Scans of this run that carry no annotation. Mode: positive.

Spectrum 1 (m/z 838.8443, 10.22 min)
226.955 [1000];
294.945 [265];
362.928 [586];
430.917 [905];
431.912 [199];
498.900 [369];
566.898 [259];
767.592 [265];
770.508 [357];
772.511 [196]

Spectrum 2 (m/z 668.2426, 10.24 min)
135.000 [300];
226.952 [271];
242.935 [304];
394.878 [266];
526.823 [314];
532.473 [1000];
533.475 [401];
548.302 [275];
603.849 [353];
666.445 [271]

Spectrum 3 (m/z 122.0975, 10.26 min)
93.054 [432];
103.056 [267];
105.050 [239];
106.067 [642];
107.073 [1000];
108.078 [312];
120.082 [307]

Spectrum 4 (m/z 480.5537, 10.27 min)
135.006 [108];
163.072 [93];
181.082 [93];
270.305 [81];
301.132 [74];
322.871 [76];
347.999 [83];
387.827 [96];
474.465 [84];
480.554 [1000]

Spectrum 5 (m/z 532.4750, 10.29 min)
123.944 [165];
135.004 [277];
162.945 [206];
190.915 [367];
191.066 [169];
243.947 [172];
284.850 [214];
434.893 [161];
463.205 [214];
532.471 [1000]

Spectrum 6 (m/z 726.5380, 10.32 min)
117.074 [56];
119.086 [1000];
120.089 [112];
129.057 [95];
135.080 [57];
337.273 [67];
413.332 [115];
664.477 [66];
681.477 [73];
723.548 [70]

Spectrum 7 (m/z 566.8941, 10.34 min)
158.966 [288];
226.952 [1000];
227.961 [77];
228.954 [65];
282.290 [84];
311.294 [64];
322.879 [86];
330.078 [74];
467.541 [64];
479.241 [66]

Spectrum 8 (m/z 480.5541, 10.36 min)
132.991 [25];
230.063 [25];
231.923 [40];
242.290 [65];
256.310 [30];
257.267 [27];
413.219 [29];
415.167 [32];
441.283 [27];
480.555 [1000]

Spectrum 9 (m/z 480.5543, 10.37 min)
140.963 [35];
217.125 [29];
230.927 [27];
232.923 [30];
240.160 [28];
254.281 [27];
359.170 [32];
369.158 [27];
421.346 [30];
480.555 [1000]

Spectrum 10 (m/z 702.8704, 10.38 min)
158.963 [253];
184.075 [1000];
185.081 [114];
226.953 [914];
280.276 [125];
294.941 [126];
337.278 [301];
339.294 [140];
362.930 [195];
430.915 [116]

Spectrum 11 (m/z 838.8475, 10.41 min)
226.954 [585];
362.932 [667];
430.921 [1000];
498.905 [745];
566.891 [280];
766.578 [316];
767.591 [358];
770.510 [248];
777.540 [298];
836.623 [394]

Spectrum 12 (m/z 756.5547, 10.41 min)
146.982 [362];
184.073 [1000];
226.953 [405];
285.939 [193];
339.298 [196];
362.277 [365];
362.930 [445];
420.890 [288];
697.485 [368];
756.560 [371]

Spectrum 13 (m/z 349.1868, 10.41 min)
166.929 [267];
184.072 [142];
200.033 [228];
262.251 [185];
283.083 [271];
347.172 [276];
349.185 [1000]

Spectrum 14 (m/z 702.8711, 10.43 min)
98.988 [68];
108.092 [63];
125.000 [89];
158.965 [216];
184.074 [1000];
226.953 [729];
294.942 [107];
337.274 [156];
339.293 [99];
362.928 [80]

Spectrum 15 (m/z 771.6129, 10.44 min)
184.074 [1000];
185.078 [237];
226.950 [212];
362.929 [459];
430.917 [372];
498.903 [416];
566.892 [129];
634.892 [140];
768.587 [175];
771.618 [169]

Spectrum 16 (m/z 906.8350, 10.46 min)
226.952 [877];
353.145 [486];
362.927 [1000];
363.930 [541];
430.914 [891];
498.900 [979];
566.901 [973];
766.579 [473];
766.593 [521];
767.577 [952]

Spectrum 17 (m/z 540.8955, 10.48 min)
129.984 [220];
135.004 [321];
200.953 [1000];
226.958 [188];
282.333 [162];
330.892 [168];
355.194 [194];
382.347 [162];
537.619 [347];
538.635 [188]

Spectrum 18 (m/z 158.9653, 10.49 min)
105.060 [378];
121.092 [472];
145.078 [512];
146.082 [1000];
157.089 [315]

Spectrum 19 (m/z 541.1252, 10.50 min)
123.044 [250];
135.002 [521];
154.951 [223];
196.996 [233];
200.957 [997];
390.842 [212];
538.634 [298];
539.340 [216];
539.372 [223];
541.125 [1000]

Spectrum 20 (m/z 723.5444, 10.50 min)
158.963 [364];
226.952 [746];
243.947 [276];
337.274 [447];
664.471 [1000];
666.485 [262];
679.479 [309];
681.501 [255];
685.428 [313];
723.550 [396]

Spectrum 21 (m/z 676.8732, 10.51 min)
135.000 [166];
184.075 [376];
185.067 [201];
197.085 [160];
200.955 [1000];
226.955 [531];
270.980 [318];
336.932 [528];
404.913 [201];
434.341 [169]

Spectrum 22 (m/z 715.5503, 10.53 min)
135.006 [333];
226.956 [298];
307.950 [380];
329.243 [391];
362.936 [318];
398.906 [287];
466.862 [318];
532.861 [260];
647.561 [1000];
648.586 [911]

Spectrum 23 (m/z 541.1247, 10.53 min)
129.988 [256];
135.001 [308];
172.120 [190];
200.953 [1000];
227.967 [197];
283.043 [203];
328.867 [210];
360.317 [184];
538.621 [193];
541.127 [620]

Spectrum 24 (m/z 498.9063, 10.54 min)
158.964 [1000];
162.942 [94];
226.953 [609];
227.955 [178];
271.990 [91];
298.919 [144];
342.173 [92];
363.243 [99];
435.358 [94];
496.576 [96]

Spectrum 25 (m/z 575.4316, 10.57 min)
150.134 [359];
199.108 [335];
226.958 [305];
305.242 [353];
308.953 [305];
390.862 [311];
514.499 [395];
572.504 [311];
573.431 [317];
575.431 [1000]

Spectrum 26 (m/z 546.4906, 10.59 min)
135.002 [135];
165.050 [96];
167.115 [96];
230.932 [83];
270.973 [81];
366.905 [86];
394.273 [92];
498.416 [104];
530.159 [87];
546.490 [1000]

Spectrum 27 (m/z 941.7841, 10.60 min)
226.952 [242];
319.007 [190];
419.334 [208];
447.938 [170];
527.916 [183];
695.795 [187];
767.577 [208];
810.617 [260];
939.883 [177];
941.789 [1000]

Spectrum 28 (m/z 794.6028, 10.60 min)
151.150 [238];
184.076 [1000];
587.544 [337];
653.555 [276];
654.554 [251];
733.521 [523];
734.509 [409];
737.556 [269];
792.599 [712];
794.596 [415]

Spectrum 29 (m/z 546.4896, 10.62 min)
208.940 [135];
230.937 [162];
266.286 [143];
333.205 [176];
385.197 [149];
418.218 [135];
504.960 [171];
530.548 [162];
543.486 [143];
546.486 [1000]

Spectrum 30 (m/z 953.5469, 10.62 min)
226.954 [312];
267.127 [307];
563.238 [1000];
564.230 [578];
619.295 [564];
675.368 [326];
729.296 [349];
730.301 [477];
731.422 [395];
786.360 [390]

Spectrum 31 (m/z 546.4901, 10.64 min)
137.010 [312];
158.967 [388];
195.104 [323];
378.272 [312];
381.196 [344];
469.376 [339];
476.426 [306];
543.318 [323];
544.301 [317];
546.486 [1000]

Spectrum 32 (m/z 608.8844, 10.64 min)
90.981 [233];
129.988 [211];
158.964 [482];
197.975 [211];
200.953 [1000];
270.985 [289];
289.220 [244];
323.057 [248];
605.441 [230];
606.496 [215]

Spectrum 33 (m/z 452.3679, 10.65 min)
158.971 [415];
187.035 [1000];
207.134 [517];
230.985 [517];
233.116 [534];
265.141 [491];
277.147 [441];
316.091 [602];
413.276 [432];
452.361 [508]

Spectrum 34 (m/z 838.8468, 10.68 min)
136.086 [145];
167.831 [207];
226.953 [607];
239.064 [158];
294.940 [189];
362.931 [809];
430.914 [1000];
498.909 [263];
566.899 [176];
634.878 [171]

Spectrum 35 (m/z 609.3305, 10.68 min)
200.955 [1000];
201.961 [220];
226.960 [231];
240.923 [140];
265.971 [138];
270.978 [236];
329.232 [151];
399.909 [151];
607.400 [169];
609.329 [840]

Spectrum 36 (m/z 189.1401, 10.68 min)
105.048 [379];
134.097 [1000];
135.103 [363];
149.123 [698];
150.126 [341];
158.094 [308];
160.092 [308];
173.090 [341];
174.124 [934];
189.143 [665]

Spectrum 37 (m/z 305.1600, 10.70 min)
71.057 [350];
91.056 [447];
91.125 [89];
212.240 [1000];
213.242 [309];
215.939 [114];
248.149 [480];
256.259 [366];
292.107 [439];
305.160 [992]

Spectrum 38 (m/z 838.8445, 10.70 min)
133.087 [155];
226.954 [1000];
265.971 [158];
362.931 [401];
381.295 [152];
430.919 [966];
430.969 [155];
435.906 [168];
498.902 [491];
566.894 [258]

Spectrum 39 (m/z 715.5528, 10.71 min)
150.126 [114];
200.948 [122];
216.926 [116];
226.954 [188];
362.927 [132];
376.913 [136];
416.884 [130];
466.874 [120];
647.561 [1000];
648.565 [505]

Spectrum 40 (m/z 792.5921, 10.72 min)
146.985 [409];
184.073 [1000];
226.954 [409];
408.350 [329];
448.941 [270];
579.936 [308];
653.550 [363];
733.521 [291];
734.524 [481];
792.596 [916]

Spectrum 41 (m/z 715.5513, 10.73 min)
200.956 [158];
226.950 [225];
242.932 [139];
251.165 [143];
329.249 [132];
362.930 [328];
398.878 [216];
647.560 [1000];
648.565 [391];
649.574 [151]

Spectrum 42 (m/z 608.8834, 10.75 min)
129.990 [132];
146.990 [123];
158.964 [185];
200.954 [1000];
202.991 [134];
226.954 [368];
265.964 [130];
282.314 [130];
434.885 [115];
606.527 [113]

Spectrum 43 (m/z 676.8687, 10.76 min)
135.003 [452];
184.078 [414];
200.952 [851];
200.999 [322];
259.929 [298];
265.966 [466];
268.942 [279];
270.979 [644];
336.928 [1000];
531.461 [298]

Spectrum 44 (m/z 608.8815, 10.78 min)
107.966 [297];
125.132 [306];
158.965 [375];
200.953 [1000];
225.085 [332];
226.952 [314];
268.941 [288];
270.981 [363];
336.935 [445];
607.353 [262]

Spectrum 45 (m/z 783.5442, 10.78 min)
184.076 [298];
200.953 [323];
217.108 [185];
226.953 [451];
289.162 [185];
375.945 [182];
378.922 [201];
647.559 [1000];
648.569 [376];
724.496 [260]

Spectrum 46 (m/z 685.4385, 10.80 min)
135.004 [414];
150.128 [455];
158.966 [435];
203.070 [407];
226.951 [517];
278.042 [393];
344.873 [455];
366.904 [490];
683.447 [586];
685.446 [1000]

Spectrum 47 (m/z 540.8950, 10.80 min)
135.003 [222];
136.010 [109];
158.963 [190];
200.953 [1000];
203.101 [107];
215.086 [105];
226.951 [198];
270.976 [131];
537.645 [166];
538.595 [105]

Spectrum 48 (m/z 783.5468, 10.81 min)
184.075 [431];
226.952 [636];
239.960 [280];
242.916 [324];
362.931 [476];
647.564 [1000];
648.567 [311];
649.568 [342];
724.496 [267];
780.569 [302]

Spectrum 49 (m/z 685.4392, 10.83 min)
135.004 [235];
158.967 [490];
226.960 [414];
228.954 [239];
265.961 [255];
366.904 [279];
381.188 [251];
683.441 [386];
683.660 [279];
685.436 [1000]

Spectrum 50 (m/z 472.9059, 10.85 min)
123.040 [340];
130.992 [321];
135.003 [1000];
200.954 [532];
221.970 [372];
269.076 [391];
312.887 [314];
327.181 [385];
425.317 [481];
471.326 [340]

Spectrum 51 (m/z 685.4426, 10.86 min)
226.955 [1000];
270.973 [422];
293.147 [435];
294.955 [578];
336.929 [401];
352.185 [388];
366.904 [401];
437.899 [401];
683.427 [456];
685.440 [952]

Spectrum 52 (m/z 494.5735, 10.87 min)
135.002 [308];
158.962 [72];
217.929 [62];
230.936 [66];
242.295 [82];
277.180 [80];
359.151 [63];
363.247 [66];
492.175 [68];
494.568 [1000]

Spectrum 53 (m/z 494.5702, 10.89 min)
121.065 [45];
180.071 [42];
243.289 [64];
252.909 [39];
270.322 [96];
357.156 [54];
439.295 [44];
466.878 [53];
492.564 [49];
494.571 [1000]

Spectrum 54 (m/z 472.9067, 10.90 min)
132.991 [417];
135.003 [731];
158.961 [353];
165.058 [314];
200.952 [1000];
209.026 [346];
219.177 [314];
360.041 [321];
470.403 [327];
471.342 [346]

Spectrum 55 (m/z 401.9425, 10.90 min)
129.988 [1000];
137.114 [743];
137.135 [872];
150.126 [786];
246.922 [829];
255.069 [800];
290.114 [729];
295.132 [628];
400.315 [686];
400.374 [914]

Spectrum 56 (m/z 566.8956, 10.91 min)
158.965 [330];
160.972 [50];
226.954 [1000];
227.955 [104];
228.957 [70];
294.943 [78];
295.030 [55];
295.095 [57];
325.168 [54];
366.904 [56]

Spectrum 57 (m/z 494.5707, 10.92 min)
193.080 [37];
242.291 [39];
270.980 [36];
271.317 [43];
272.318 [42];
307.150 [33];
349.207 [37];
491.297 [33];
492.315 [38];
494.570 [1000]

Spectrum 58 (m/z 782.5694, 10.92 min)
158.966 [285];
226.957 [574];
389.306 [189];
443.883 [183];
446.890 [237];
511.919 [263];
638.859 [183];
647.560 [686];
686.289 [189];
782.581 [1000]

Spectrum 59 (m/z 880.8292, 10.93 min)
226.950 [635];
430.921 [492];
482.982 [365];
540.883 [381];
605.915 [466];
608.884 [1000];
673.893 [407];
770.839 [365];
810.640 [556];
878.781 [376]

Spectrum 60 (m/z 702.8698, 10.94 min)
158.964 [230];
184.074 [458];
226.955 [1000];
227.954 [111];
265.972 [91];
294.941 [207];
337.283 [106];
362.932 [257];
430.921 [92];
559.535 [98]

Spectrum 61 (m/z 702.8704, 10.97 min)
158.964 [70];
184.074 [220];
226.953 [1000];
227.956 [60];
337.281 [98];
339.295 [48];
362.928 [237];
430.916 [131];
633.483 [55];
700.581 [63]

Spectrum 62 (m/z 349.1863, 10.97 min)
149.119 [262];
150.129 [229];
164.940 [313];
166.079 [95];
231.060 [369];
259.150 [251];
347.253 [251];
349.186 [1000]

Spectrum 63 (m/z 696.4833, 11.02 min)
216.926 [55];
226.954 [68];
306.283 [53];
354.902 [57];
362.922 [56];
420.917 [59];
498.918 [59];
560.504 [1000];
561.510 [665];
562.519 [146]

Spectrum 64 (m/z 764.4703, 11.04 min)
158.966 [458];
159.971 [133];
184.074 [414];
185.079 [139];
226.953 [1000];
362.927 [194];
488.891 [137];
494.570 [297];
495.570 [200];
707.499 [182]

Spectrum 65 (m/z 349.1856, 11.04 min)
135.122 [169];
304.210 [165];
305.221 [221];
307.157 [130];
321.157 [229];
347.209 [186];
349.187 [1000]

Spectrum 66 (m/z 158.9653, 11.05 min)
116.068 [413];
118.064 [578];
143.088 [587];
144.092 [927];
145.077 [1000];
146.085 [569]

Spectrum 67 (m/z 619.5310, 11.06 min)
162.940 [107];
226.951 [101];
228.960 [112];
240.917 [107];
248.946 [103];
276.944 [130];
348.044 [107];
540.024 [107];
617.448 [128];
619.531 [1000]

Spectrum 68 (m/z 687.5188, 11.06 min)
131.072 [137];
150.128 [121];
226.951 [256];
260.932 [126];
301.218 [119];
336.930 [148];
481.243 [115];
619.533 [1000];
620.536 [564];
685.437 [319]

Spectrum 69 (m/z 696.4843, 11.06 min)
200.950 [222];
216.923 [155];
226.953 [218];
353.933 [127];
362.928 [125];
380.249 [131];
494.565 [151];
495.574 [129];
560.505 [1000];
561.504 [274]

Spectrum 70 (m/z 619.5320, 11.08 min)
143.067 [112];
200.957 [114];
221.123 [122];
226.951 [162];
313.175 [129];
366.905 [110];
451.873 [114];
492.564 [116];
512.150 [135];
619.532 [1000]

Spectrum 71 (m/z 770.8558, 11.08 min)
158.963 [261];
184.074 [1000];
185.078 [142];
226.953 [763];
249.160 [181];
294.943 [142];
362.930 [334];
364.922 [141];
430.919 [340];
498.902 [268]

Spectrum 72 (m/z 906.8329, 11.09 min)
158.966 [409];
216.920 [262];
226.954 [607];
294.945 [333];
362.933 [365];
430.917 [1000];
498.910 [464];
499.910 [322];
566.897 [516];
635.890 [258]

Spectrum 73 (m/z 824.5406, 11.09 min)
158.966 [696];
158.986 [227];
216.923 [224];
226.953 [1000];
230.933 [188];
571.879 [195];
585.788 [192];
697.489 [198];
756.554 [955];
757.556 [380]

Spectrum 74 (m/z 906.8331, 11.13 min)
226.954 [394];
305.145 [180];
362.929 [768];
363.938 [165];
430.921 [1000];
431.915 [253];
494.574 [269];
498.907 [614];
566.894 [243];
721.762 [172]

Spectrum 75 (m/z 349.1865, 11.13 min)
111.076 [182];
213.010 [153];
262.250 [185];
291.197 [171];
333.165 [185];
347.153 [182];
347.376 [174];
349.187 [1000]

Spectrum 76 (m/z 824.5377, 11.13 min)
158.963 [124];
164.151 [154];
226.954 [1000];
227.956 [124];
619.547 [168];
620.535 [117];
708.356 [122];
756.552 [297];
821.582 [122];
824.549 [279]

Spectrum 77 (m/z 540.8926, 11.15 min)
135.003 [829];
158.964 [583];
197.977 [320];
200.954 [1000];
200.994 [337];
226.947 [337];
230.921 [337];
263.058 [314];
270.979 [400];
283.337 [366]

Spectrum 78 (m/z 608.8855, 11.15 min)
135.004 [354];
200.955 [1000];
226.953 [456];
256.967 [212];
270.984 [296];
294.948 [212];
336.930 [248];
355.081 [259];
563.203 [219];
607.375 [274]

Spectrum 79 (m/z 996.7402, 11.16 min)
164.146 [401];
197.972 [401];
226.947 [558];
256.970 [381];
585.027 [415];
639.811 [483];
759.570 [449];
992.715 [1000];
993.764 [395];
996.741 [823]

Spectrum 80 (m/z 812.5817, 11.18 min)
150.130 [1000];
150.163 [121];
151.134 [138];
184.075 [169];
200.956 [124];
208.000 [154];
265.969 [135];
404.911 [184];
810.580 [181];
810.617 [288]

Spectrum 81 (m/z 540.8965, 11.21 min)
129.987 [456];
132.986 [451];
135.003 [590];
158.963 [344];
200.951 [1000];
226.947 [354];
265.971 [497];
494.533 [328];
538.406 [708];
538.589 [369]

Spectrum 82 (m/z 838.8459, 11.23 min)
173.080 [468];
178.164 [179];
226.954 [697];
243.944 [179];
294.941 [300];
362.929 [975];
430.917 [1000];
498.909 [308];
757.560 [227];
770.607 [246]

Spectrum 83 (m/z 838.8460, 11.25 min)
173.077 [789];
175.127 [207];
178.160 [262];
184.086 [183];
226.954 [385];
294.943 [216];
362.932 [514];
430.919 [1000];
498.909 [196];
685.443 [202]

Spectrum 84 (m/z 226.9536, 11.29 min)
114.127 [546];
135.106 [481];
139.053 [398];
143.069 [491];
146.094 [139];
169.094 [417];
182.088 [333];
184.083 [435];
184.210 [1000];
196.111 [389]

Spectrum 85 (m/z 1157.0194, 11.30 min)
226.950 [220];
494.572 [1000];
495.573 [454];
495.669 [78];
495.949 [78];
496.569 [193];
566.926 [68];
685.450 [72];
760.837 [74];
761.848 [66]

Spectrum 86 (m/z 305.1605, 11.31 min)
91.054 [276];
134.097 [241];
204.795 [181];
212.242 [332];
247.150 [250];
264.156 [69];
289.115 [138];
290.192 [250];
305.163 [1000]

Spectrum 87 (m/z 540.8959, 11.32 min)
129.987 [282];
200.956 [1000];
217.932 [134];
226.948 [226];
264.286 [148];
269.975 [158];
270.980 [162];
277.154 [136];
421.852 [136];
492.568 [136]

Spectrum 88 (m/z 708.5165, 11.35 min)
221.073 [581];
226.954 [804];
230.985 [509];
362.913 [598];
405.921 [518];
507.149 [544];
551.322 [812];
607.394 [794];
663.470 [1000];
673.389 [607]

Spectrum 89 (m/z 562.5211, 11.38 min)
135.106 [88];
158.969 [113];
200.942 [89];
218.915 [83];
226.956 [330];
248.140 [107];
294.948 [105];
382.390 [86];
512.870 [108];
562.528 [1000]

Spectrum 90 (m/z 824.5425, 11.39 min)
164.144 [200];
184.076 [517];
226.949 [357];
265.971 [286];
268.962 [197];
362.938 [203];
755.478 [206];
756.552 [1000];
757.556 [311];
768.614 [197]

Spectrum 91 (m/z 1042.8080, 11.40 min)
226.953 [1000];
362.934 [383];
430.923 [378];
498.901 [445];
566.891 [354];
572.836 [292];
634.881 [411];
770.859 [541];
806.857 [445];
879.723 [282]

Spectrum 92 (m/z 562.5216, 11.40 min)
123.119 [115];
158.971 [119];
173.022 [115];
226.957 [239];
227.964 [136];
282.313 [113];
559.396 [102];
559.868 [119];
560.521 [183];
562.524 [1000]

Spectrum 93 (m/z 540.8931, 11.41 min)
129.989 [437];
135.008 [469];
200.956 [1000];
226.954 [469];
256.267 [410];
265.967 [585];
270.981 [459];
284.291 [387];
285.302 [635];
522.525 [842]

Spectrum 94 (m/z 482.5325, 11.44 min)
122.947 [139];
210.046 [171];
226.252 [270];
230.262 [139];
254.294 [136];
258.280 [307];
298.927 [136];
464.519 [243];
480.576 [222];
482.533 [1000]

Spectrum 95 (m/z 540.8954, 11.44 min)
129.988 [191];
135.006 [320];
158.963 [303];
200.953 [1000];
267.292 [160];
270.992 [206];
284.297 [441];
302.307 [243];
522.534 [167];
538.601 [208]

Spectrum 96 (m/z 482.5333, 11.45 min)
112.112 [104];
140.975 [93];
231.262 [82];
254.285 [292];
258.284 [183];
313.110 [95];
387.262 [106];
416.974 [79];
480.291 [85];
482.530 [1000]

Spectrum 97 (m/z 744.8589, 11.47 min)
184.091 [236];
226.953 [475];
265.966 [330];
270.984 [308];
336.932 [305];
404.916 [412];
430.920 [371];
472.910 [1000];
540.891 [343];
606.541 [305]

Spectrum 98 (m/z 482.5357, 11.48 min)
162.945 [87];
195.034 [72];
240.272 [83];
251.127 [72];
254.288 [230];
258.282 [107];
309.205 [87];
464.521 [80];
480.560 [70];
482.531 [1000]

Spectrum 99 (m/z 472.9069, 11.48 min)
123.046 [329];
129.992 [665];
135.002 [1000];
158.963 [572];
197.979 [395];
200.949 [908];
226.949 [342];
244.874 [362];
340.261 [401];
471.333 [592]

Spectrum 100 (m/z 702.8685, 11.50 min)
143.109 [66];
158.965 [204];
184.077 [145];
185.078 [75];
226.954 [1000];
294.942 [116];
362.931 [305];
364.265 [59];
430.917 [98];
498.905 [91]

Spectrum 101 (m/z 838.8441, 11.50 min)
158.967 [283];
173.079 [163];
184.077 [132];
226.954 [492];
294.944 [364];
362.929 [587];
430.918 [1000];
431.919 [146];
498.907 [172];
566.891 [133]

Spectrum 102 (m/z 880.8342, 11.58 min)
217.109 [634];
226.951 [699];
265.965 [504];
270.988 [1000];
430.926 [537];
475.944 [480];
608.880 [488];
609.901 [683];
678.937 [471];
878.596 [561]

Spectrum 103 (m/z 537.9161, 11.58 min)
90.973 [208];
129.989 [423];
158.964 [409];
200.954 [1000];
226.951 [485];
282.313 [201];
283.120 [212];
345.180 [219];
383.251 [193];
536.266 [201]

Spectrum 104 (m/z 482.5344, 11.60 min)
226.955 [180];
242.287 [75];
254.285 [281];
258.278 [114];
259.288 [110];
282.325 [198];
441.301 [111];
464.528 [143];
465.523 [72];
482.534 [1000]

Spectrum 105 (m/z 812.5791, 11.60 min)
150.129 [1000];
151.131 [229];
158.965 [121];
184.076 [103];
226.955 [126];
265.966 [164];
294.941 [92];
336.931 [134];
404.919 [156];
472.911 [136]

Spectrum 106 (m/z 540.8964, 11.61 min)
129.988 [390];
158.969 [433];
200.954 [1000];
226.953 [823];
230.943 [404];
266.292 [440];
270.979 [362];
278.152 [482];
284.293 [383];
469.234 [383]

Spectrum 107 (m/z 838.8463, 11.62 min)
200.955 [181];
226.954 [598];
265.966 [168];
294.942 [206];
362.930 [706];
363.938 [152];
404.919 [154];
430.917 [1000];
498.902 [284];
566.883 [204]

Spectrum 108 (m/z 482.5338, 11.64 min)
116.051 [51];
230.252 [87];
254.288 [208];
258.282 [78];
268.310 [56];
282.318 [80];
286.309 [58];
464.527 [157];
480.562 [60];
482.532 [1000]

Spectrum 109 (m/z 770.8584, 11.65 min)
135.006 [68];
158.966 [222];
184.073 [339];
211.039 [78];
226.954 [1000];
270.986 [70];
294.941 [82];
362.928 [558];
430.919 [262];
498.907 [81]

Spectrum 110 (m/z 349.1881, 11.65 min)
150.131 [150];
190.157 [208];
199.127 [171];
260.167 [164];
304.214 [113];
317.203 [109];
336.155 [116];
349.185 [1000]

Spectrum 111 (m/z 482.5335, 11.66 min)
158.965 [76];
214.258 [43];
226.256 [70];
230.249 [43];
254.287 [225];
255.288 [78];
258.289 [99];
282.319 [105];
464.528 [55];
482.535 [1000]

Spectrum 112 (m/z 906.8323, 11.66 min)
106.951 [163];
226.955 [303];
294.938 [137];
362.931 [580];
430.917 [1000];
498.906 [379];
499.896 [163];
566.884 [212];
635.874 [143];
702.897 [161]

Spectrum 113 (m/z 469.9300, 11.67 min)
124.048 [322];
129.989 [661];
135.002 [289];
158.965 [544];
162.947 [428];
197.979 [317];
200.954 [1000];
217.093 [306];
221.977 [306];
309.180 [300]

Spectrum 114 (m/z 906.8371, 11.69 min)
107.968 [163];
158.961 [187];
174.935 [171];
226.956 [686];
362.929 [525];
430.920 [1000];
498.902 [747];
499.896 [187];
566.893 [400];
634.869 [272]

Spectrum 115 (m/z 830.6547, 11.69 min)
98.057 [389];
150.124 [389];
164.146 [526];
184.076 [628];
226.955 [491];
352.905 [651];
420.888 [463];
477.200 [423];
490.878 [411];
830.655 [1000]

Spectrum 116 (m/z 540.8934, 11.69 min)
129.990 [387];
134.021 [216];
200.954 [1000];
265.959 [180];
267.140 [193];
334.041 [210];
348.200 [180];
362.925 [180];
405.925 [200];
472.806 [171]

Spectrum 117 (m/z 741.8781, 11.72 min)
122.890 [450];
158.967 [431];
226.954 [812];
265.967 [1000];
294.935 [856];
336.936 [656];
379.918 [525];
401.939 [500];
404.920 [919];
465.456 [394]

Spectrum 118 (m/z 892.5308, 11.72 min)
158.962 [312];
200.960 [206];
226.954 [1000];
227.953 [316];
229.065 [196];
265.963 [339];
406.968 [216];
556.868 [216];
756.556 [415];
823.528 [226]

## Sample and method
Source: Homo sapiens
MS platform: maXis
This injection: material: sputum; extract: ethyl acetate then methanol; method: Bruker maXis qTOF, positive mode, LC-MS/MS; clinical group: cystic fibrosis
Dataset: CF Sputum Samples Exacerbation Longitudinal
